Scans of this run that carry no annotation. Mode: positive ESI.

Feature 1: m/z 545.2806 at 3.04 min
strong (>30%): 229.0023 435.1701 545.2805
medium (5-30%): 183.0415 379.1081

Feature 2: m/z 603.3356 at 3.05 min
strong (>30%): 603.3311
medium (5-30%): 59.0619 229.0033 411.0491 435.1760
weak (<5%): 59.0683 183.0404 184.0781 379.1047 541.2762 542.2399 543.2365 545.2957

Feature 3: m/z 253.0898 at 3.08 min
strong (>30%): 59.0640 116.9686 195.0359
medium (5-30%): 134.9788 253.0890

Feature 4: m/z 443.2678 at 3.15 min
strong (>30%): 309.2107 443.2680
medium (5-30%): 323.2301 327.2208 383.2482

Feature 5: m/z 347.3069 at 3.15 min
strong (>30%): 255.2614 329.2959
medium (5-30%): 57.0739 57.0835 273.2810 347.3109
weak (<5%): 71.0919 97.1024 109.0958 110.1029 254.2564

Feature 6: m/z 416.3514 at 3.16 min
strong (>30%): 416.3502
medium (5-30%): 152.0725 178.0904 290.2062 398.3397
weak (<5%): 206.1192 220.1374

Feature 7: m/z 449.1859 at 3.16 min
strong (>30%): 243.0191 449.1863
medium (5-30%): 83.0478 117.0077 129.0094 165.0300 353.1927 367.2846 417.1573
weak (<5%): 147.0198 213.0140

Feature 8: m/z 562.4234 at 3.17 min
strong (>30%): 217.0185 218.0208 562.4268
medium (5-30%): 368.2848 502.2886
weak (<5%): 104.1090 503.2723 521.2506

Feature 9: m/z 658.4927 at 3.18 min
strong (>30%): 617.1791
medium (5-30%): 213.1232 381.2257 399.2386 453.3606 483.3727 616.1709 623.4487 623.4775
weak (<5%): 368.2838 469.3637 598.2922 622.1783 640.4166

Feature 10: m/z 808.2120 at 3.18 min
strong (>30%): 614.1830 808.2097
medium (5-30%): 309.2086 463.9708 616.1815

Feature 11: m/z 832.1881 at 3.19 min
strong (>30%): 832.1924
medium (5-30%): 594.1776 616.1794 638.1616
weak (<5%): 521.1452 557.1684 579.1375 638.2007 656.1566 772.3082 801.9859 814.0029 829.6079

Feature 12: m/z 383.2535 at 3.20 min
strong (>30%): 323.2266
medium (5-30%): 341.2374 383.2577

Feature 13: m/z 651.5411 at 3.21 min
strong (>30%): 651.5460
medium (5-30%): 307.2457 399.2961
weak (<5%): 166.0206 293.2295 311.2475 367.2847 385.2766 457.2715 479.3141 591.4454 602.3522 633.5278 633.5576

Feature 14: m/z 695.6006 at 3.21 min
strong (>30%): 351.3068 580.5388 695.6041
medium (5-30%): 411.0331
weak (<5%): 350.2110

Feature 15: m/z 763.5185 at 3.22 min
strong (>30%): 763.5204
medium (5-30%): 309.2111 383.2464 401.2621 419.2220 635.4946 653.5052 727.5415
weak (<5%): 401.2473 419.2407 475.2952 569.2947 580.4097 704.3951

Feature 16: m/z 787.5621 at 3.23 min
strong (>30%): 443.2683 727.5415 787.5710
medium (5-30%): 309.2118 383.2499 635.4945 653.5035
weak (<5%): 401.2581

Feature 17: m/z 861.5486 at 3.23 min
strong (>30%): 577.2766 861.5481
medium (5-30%): 503.2426 517.2522
weak (<5%): 325.0291 765.4897

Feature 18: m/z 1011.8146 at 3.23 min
strong (>30%): 667.5201 1011.8160
medium (5-30%): 727.5388
weak (<5%): 309.2084 653.5062

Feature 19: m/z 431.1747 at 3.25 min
strong (>30%): 195.0368 237.0830 431.1779
medium (5-30%): 116.9679 161.0352 319.0510
weak (<5%): 129.0108 134.9795 152.9855 159.0152 323.2162

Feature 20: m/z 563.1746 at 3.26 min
strong (>30%): 563.1758
medium (5-30%): 117.0113 184.0792 481.2204 533.1644
weak (<5%): 74.9985 83.0492 369.0610 371.0555 534.3873

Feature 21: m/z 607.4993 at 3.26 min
strong (>30%): 323.2274 341.2425 413.2632 607.4965
medium (5-30%): 232.9828 547.2200
weak (<5%): 195.0349

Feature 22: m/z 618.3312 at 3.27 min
strong (>30%): 618.3320
medium (5-30%): 517.2543 559.1703
weak (<5%): 232.9812 293.0004 517.2844 558.1633 603.1600 616.2318

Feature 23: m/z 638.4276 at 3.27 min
strong (>30%): 638.4289
medium (5-30%): 59.0633 518.2533 526.1836 578.3021 582.2484
weak (<5%): 59.0885 232.9818 481.2063 578.2792 582.2379 582.2805 594.1724 602.2197

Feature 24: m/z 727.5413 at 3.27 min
strong (>30%): 279.2255 442.9853 443.2715 667.5192
medium (5-30%): 309.2062 323.2250 442.9281 443.0082 544.3925 607.4999 667.4202

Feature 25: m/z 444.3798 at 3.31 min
strong (>30%): 59.0638 250.1720 324.2299 444.3801
medium (5-30%): 184.0714 195.0357 310.2162 323.2243 323.2522 384.2131 384.2518 403.2284
weak (<5%): 223.1521 250.1113

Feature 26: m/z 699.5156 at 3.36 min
strong (>30%): 639.1658 699.5120
medium (5-30%): 59.0642 505.3815 522.1457 579.5485 595.1707 601.5218 639.3425
weak (<5%): 504.3690 638.3376 639.3682 657.1763 681.4951

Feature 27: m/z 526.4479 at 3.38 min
strong (>30%): 184.0742 463.3831 491.3922 526.4460
medium (5-30%): 104.1113 177.0887 185.0796 186.0771 229.1401 337.2763 485.2133 491.3398 508.3568 509.4022

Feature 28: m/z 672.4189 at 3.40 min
strong (>30%): 195.0346 460.3800 478.3900 614.1846 672.4173
medium (5-30%): 184.0733 227.1290 339.8759 441.9775 442.3812 612.1984 618.0034 637.4650 654.1255

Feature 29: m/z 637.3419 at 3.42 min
strong (>30%): 637.3422
medium (5-30%): 353.1880 581.2778
weak (<5%): 165.0313 241.0617 297.1267 442.9913 525.2134 619.0128 635.3217

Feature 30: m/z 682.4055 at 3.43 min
strong (>30%): 488.4125 622.1877 637.3400 682.4059
medium (5-30%): 59.0626 353.1844 581.2858 614.1862 621.2032 637.3655

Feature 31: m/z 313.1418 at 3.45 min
strong (>30%): 91.0557 149.0231
medium (5-30%): 118.0851 119.0891 205.0853 239.0728

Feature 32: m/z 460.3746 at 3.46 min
strong (>30%): 442.3730
medium (5-30%): 71.0972 97.1030 137.0658 139.0881 154.0799 195.0369 203.1076 250.1490 265.1440 266.1703 401.1989 442.2138 442.3947

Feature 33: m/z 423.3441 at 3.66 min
strong (>30%): 423.3481
medium (5-30%): 116.9720 125.0619 195.0352
weak (<5%): 127.0822 149.0287 222.1253 263.2783 263.2879 279.1672 323.1285 323.1526 387.3294 405.3391

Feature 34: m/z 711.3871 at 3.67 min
strong (>30%): 711.3920
medium (5-30%): 59.0636 653.3422
weak (<5%): 59.0894 219.1688 219.1949 369.1866 517.3226 517.3530 616.1792 651.1506 651.3619 675.1757 709.1548

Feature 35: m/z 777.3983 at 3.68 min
strong (>30%): 704.3160 760.3774 777.4058
medium (5-30%): 163.1119 486.1521 592.1985 648.2470

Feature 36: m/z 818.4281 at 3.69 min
strong (>30%): 818.4300
weak (<5%): 59.0623 59.0738 562.2484 600.3950 624.0530 624.4125 700.2332 758.0858 758.1906 758.2644

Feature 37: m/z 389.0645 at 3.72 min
strong (>30%): 116.9682 195.0362
medium (5-30%): 371.0558 389.0654
weak (<5%): 134.9782

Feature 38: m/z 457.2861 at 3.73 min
strong (>30%): 345.1593 401.2239 457.2888
medium (5-30%): 195.0382 289.1021 323.2244 337.2389 396.9910
weak (<5%): 116.9692 314.9883 345.1910

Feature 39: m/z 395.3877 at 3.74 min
strong (>30%): 201.0444 395.3869
medium (5-30%): 95.0888 98.9421 116.9673 137.1344 140.9800 148.8881 195.0353 219.0520 232.9821 294.0042 377.3468 378.3149

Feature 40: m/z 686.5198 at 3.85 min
strong (>30%): 651.4805 686.5129
medium (5-30%): 213.1061 227.1269 241.1474 399.2423 413.2537 413.2690 467.3726 481.3951 481.4100 497.3792
weak (<5%): 395.2370 469.3524

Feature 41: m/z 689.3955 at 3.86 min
strong (>30%): 195.0366 689.4025
medium (5-30%): 116.9683 629.1498 631.1689

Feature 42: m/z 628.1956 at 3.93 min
strong (>30%): 355.0725 371.1015 445.1234 628.1974
medium (5-30%): 207.0323 223.0639 266.9995 281.0500 341.0171 429.0892 593.1425
weak (<5%): 73.0488 241.0728

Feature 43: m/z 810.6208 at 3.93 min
strong (>30%): 616.1774
medium (5-30%): 557.1652

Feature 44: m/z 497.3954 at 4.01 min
strong (>30%): 59.0657 497.3916

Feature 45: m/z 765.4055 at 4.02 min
strong (>30%): 748.3812
medium (5-30%): 378.1809 478.2589 542.2117 571.1769 580.5436

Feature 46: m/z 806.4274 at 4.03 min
strong (>30%): 806.4174
medium (5-30%): 184.0757 612.2047 614.1642 614.2009 746.3211 754.2049
weak (<5%): 59.0618 59.0665 165.1107 614.1848 746.1898

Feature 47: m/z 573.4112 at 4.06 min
strong (>30%): 195.0356 573.4061
medium (5-30%): 59.0634 59.0692 116.9701 379.2110 413.3007 415.2918 453.1787 500.1539 513.3397

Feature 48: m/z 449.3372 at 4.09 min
strong (>30%): 59.0639 449.3316
medium (5-30%): 59.0727 116.9673 195.0330 195.0436 255.0041 328.9533 346.9328 372.9855 388.9672 431.0219

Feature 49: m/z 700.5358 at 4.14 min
strong (>30%): 427.2711 665.5002 700.5411
medium (5-30%): 227.1288 255.1575 409.2619 483.3667 495.4068 602.5231 639.1729 640.1673 658.1729 659.2807
weak (<5%): 683.5057

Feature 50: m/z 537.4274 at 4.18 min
strong (>30%): 59.0648 537.4316
medium (5-30%): 59.0884 195.0356 239.0048 479.3960 495.3602
weak (<5%): 461.3921

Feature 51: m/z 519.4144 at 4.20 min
strong (>30%): 501.3584
medium (5-30%): 59.0626 177.0520 195.0370 347.2912 458.3358 459.3379 459.3597

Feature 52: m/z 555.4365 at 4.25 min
strong (>30%): 391.0103 555.4352
medium (5-30%): 59.0624 59.0728 195.0364 356.0717 495.2287 495.2632 495.3653 537.4505
weak (<5%): 361.1597 371.0977

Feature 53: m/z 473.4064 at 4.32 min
strong (>30%): 195.0355 237.0811 279.0918 455.4017 473.4084
medium (5-30%): 116.9692 203.1108 279.1829 413.3471 416.3929 426.3767 444.3928 455.3038 456.3342

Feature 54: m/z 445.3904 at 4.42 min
strong (>30%): 203.1063 427.3622 428.3647
medium (5-30%): 151.0750 165.0904 177.0899 189.0897 191.1056 205.1211 217.1207 221.1164 341.0176 399.3453 399.3711

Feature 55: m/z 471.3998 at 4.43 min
strong (>30%): 453.3804 471.3931
medium (5-30%): 159.0926 195.0331 217.0144 411.0215 451.9288 471.4054

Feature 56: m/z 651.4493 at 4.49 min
strong (>30%): 217.0183 457.3312 651.4577
medium (5-30%): 198.0870 219.1749 415.2131 416.2675 542.1406 607.1128 615.1779
weak (<5%): 184.0752 634.4070

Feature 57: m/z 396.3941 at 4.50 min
strong (>30%): 59.0644 149.0222
medium (5-30%): 58.8921 101.0605 148.9034 201.0465 202.0534 261.1509 295.2020 338.3423 379.2104 379.2393 396.3940

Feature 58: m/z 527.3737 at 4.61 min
strong (>30%): 527.3716
medium (5-30%): 467.3428
weak (<5%): 221.1663 413.0211

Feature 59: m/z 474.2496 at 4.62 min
strong (>30%): 418.1631
medium (5-30%): 147.0208 362.1003 417.1598
weak (<5%): 229.0018 361.0959

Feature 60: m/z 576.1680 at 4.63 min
strong (>30%): 463.0423 479.0816 520.1039 576.1691
medium (5-30%): 299.0250 315.0195 315.0528 423.0214

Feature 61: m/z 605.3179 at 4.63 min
strong (>30%): 217.0193 411.0505 605.3140
medium (5-30%): 161.0936 399.1547 549.1325 587.0472 603.3897
weak (<5%): 225.0657 281.1240 308.9253 549.1169

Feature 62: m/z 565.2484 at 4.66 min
strong (>30%): 371.0548 509.1874 565.2490
medium (5-30%): 195.0353 223.0523 271.2068 279.1154 335.1784 453.1243
weak (<5%): 215.1439 310.9983 329.0098 397.0619

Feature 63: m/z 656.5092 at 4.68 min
strong (>30%): 383.2435 467.3750 639.3190 643.2906 656.5102
medium (5-30%): 155.1067 583.2567 600.2465 615.1776
weak (<5%): 297.1182 638.1543

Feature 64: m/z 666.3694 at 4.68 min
strong (>30%): 621.3123 666.3704
medium (5-30%): 509.1857 565.2496

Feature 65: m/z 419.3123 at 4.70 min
strong (>30%): 71.0892 85.1017 149.0237 275.1700
medium (5-30%): 57.0729 127.1494 127.1649 167.0346 293.1806 293.1884

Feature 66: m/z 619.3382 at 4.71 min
strong (>30%): 546.1604 560.1760
medium (5-30%): 215.1423 244.9979 335.1687 509.1822

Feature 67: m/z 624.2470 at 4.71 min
strong (>30%): 511.1934 512.1968 567.2559 568.2592
medium (5-30%): 223.0548 224.0587 225.0573 272.2104 280.1199 336.1808 454.1264 455.1298 456.1349 510.1903

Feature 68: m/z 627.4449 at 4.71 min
strong (>30%): 511.1963 567.2545
medium (5-30%): 271.2029 272.2062 279.1128 280.1221 336.1754 359.1895 454.1335 455.1236 455.1394 510.1864 566.2549
weak (<5%): 359.2010

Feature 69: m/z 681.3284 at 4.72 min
strong (>30%): 509.1876 565.2499 621.3124
medium (5-30%): 223.0529 271.2067 279.1158 335.1787 453.1255

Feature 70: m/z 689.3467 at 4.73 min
strong (>30%): 643.2939 689.3511
medium (5-30%): 69.0478 621.3011 629.3328
weak (<5%): 629.1824

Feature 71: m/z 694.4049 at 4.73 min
strong (>30%): 579.5393 621.3111
medium (5-30%): 74.1006 223.0639 335.1829 453.1068 509.1909 510.1768 622.3206
weak (<5%): 565.2476

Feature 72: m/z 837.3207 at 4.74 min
strong (>30%): 643.2936 837.3248
medium (5-30%): 217.0182

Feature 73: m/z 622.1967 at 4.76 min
strong (>30%): 509.1863 510.1905 566.2529
medium (5-30%): 223.0522 224.0555 271.2065 272.2095 279.1146 280.1180 335.1769 336.1810 453.1236 454.1263 565.2495

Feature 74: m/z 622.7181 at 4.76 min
strong (>30%): 509.1864 510.1894 566.2520
medium (5-30%): 223.0515 224.0555 272.2097 279.1152 280.1184 335.1771 336.1814 434.1591 453.1234 454.1264 565.2491

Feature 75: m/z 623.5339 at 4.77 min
strong (>30%): 510.1898 511.1925 567.2556
medium (5-30%): 223.0517 224.0555 272.2093 279.1154 280.1176 281.1214 336.1810 337.1842 454.1266 455.1297 566.2527

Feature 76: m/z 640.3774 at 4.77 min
strong (>30%): 623.3175
medium (5-30%): 510.1885 511.1920 567.2542
weak (<5%): 455.1286

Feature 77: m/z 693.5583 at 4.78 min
strong (>30%): 184.0731 621.3109 633.1702 693.5536
medium (5-30%): 73.0756 125.0006 223.0528 335.1866 353.1911 509.1832 510.1707 511.1917 565.2488 574.1526

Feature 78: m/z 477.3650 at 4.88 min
strong (>30%): 59.0637 477.3628
medium (5-30%): 195.0355 417.1598 435.3550
weak (<5%): 73.0471

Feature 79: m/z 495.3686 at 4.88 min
strong (>30%): 153.0537 419.3556 495.3734
medium (5-30%): 99.0497 125.0597 169.0508 195.0444 375.0063 435.3611

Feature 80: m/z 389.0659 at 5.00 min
strong (>30%): 116.9687 195.0366
medium (5-30%): 134.9787 371.0555 389.0659

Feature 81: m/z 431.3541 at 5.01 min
strong (>30%): 195.0360 237.0836 431.3542
medium (5-30%): 116.9689 167.0688

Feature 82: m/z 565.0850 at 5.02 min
strong (>30%): 371.0551
medium (5-30%): 195.0357 310.9984 329.0084 565.0856

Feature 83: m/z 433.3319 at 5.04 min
strong (>30%): 85.1029 149.0230 195.0342 433.3277
medium (5-30%): 57.0825 71.0869 116.9711 141.1605 196.0419 237.0831 239.0005 275.1592 289.1811 293.1803

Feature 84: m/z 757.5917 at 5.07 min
strong (>30%): 697.5364 757.5927
medium (5-30%): 638.4584 698.4631 699.5525
weak (<5%): 59.0639 184.0718 697.2635 697.5012

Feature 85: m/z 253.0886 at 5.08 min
strong (>30%): 59.0635 116.9684 195.0358
medium (5-30%): 134.9782 253.0892

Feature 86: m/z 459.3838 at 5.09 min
strong (>30%): 326.3108 427.3627
medium (5-30%): 129.0567 174.1491 177.1053 203.1056 231.1347 325.3110 399.0789 417.2227 441.4108

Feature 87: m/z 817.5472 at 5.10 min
strong (>30%): 632.3328 688.3979 817.5515
medium (5-30%): 163.1093 219.1753 576.2680 744.4535 800.5167
weak (<5%): 195.0331 697.5231

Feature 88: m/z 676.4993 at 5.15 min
strong (>30%): 616.1783
medium (5-30%): 184.0735

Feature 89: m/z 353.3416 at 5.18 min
strong (>30%): 232.9820 293.0052 353.3441
medium (5-30%): 69.0725 127.0852 146.8737 148.8894 195.0333 226.1526 250.9929 270.1077 285.2825 311.0139

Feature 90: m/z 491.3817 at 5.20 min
strong (>30%): 59.0637 195.0359 297.0610 297.2361 431.0970 431.1381 431.1700 449.2156 491.3777
medium (5-30%): 297.2045 317.1032 370.9657 431.2715 473.2694

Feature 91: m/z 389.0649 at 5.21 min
strong (>30%): 116.9685 195.0365
medium (5-30%): 134.9786 371.0555
weak (<5%): 389.0647

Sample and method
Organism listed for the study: Homo sapiens/Rattus norvegicus
Method: QTOF positive mode
Title: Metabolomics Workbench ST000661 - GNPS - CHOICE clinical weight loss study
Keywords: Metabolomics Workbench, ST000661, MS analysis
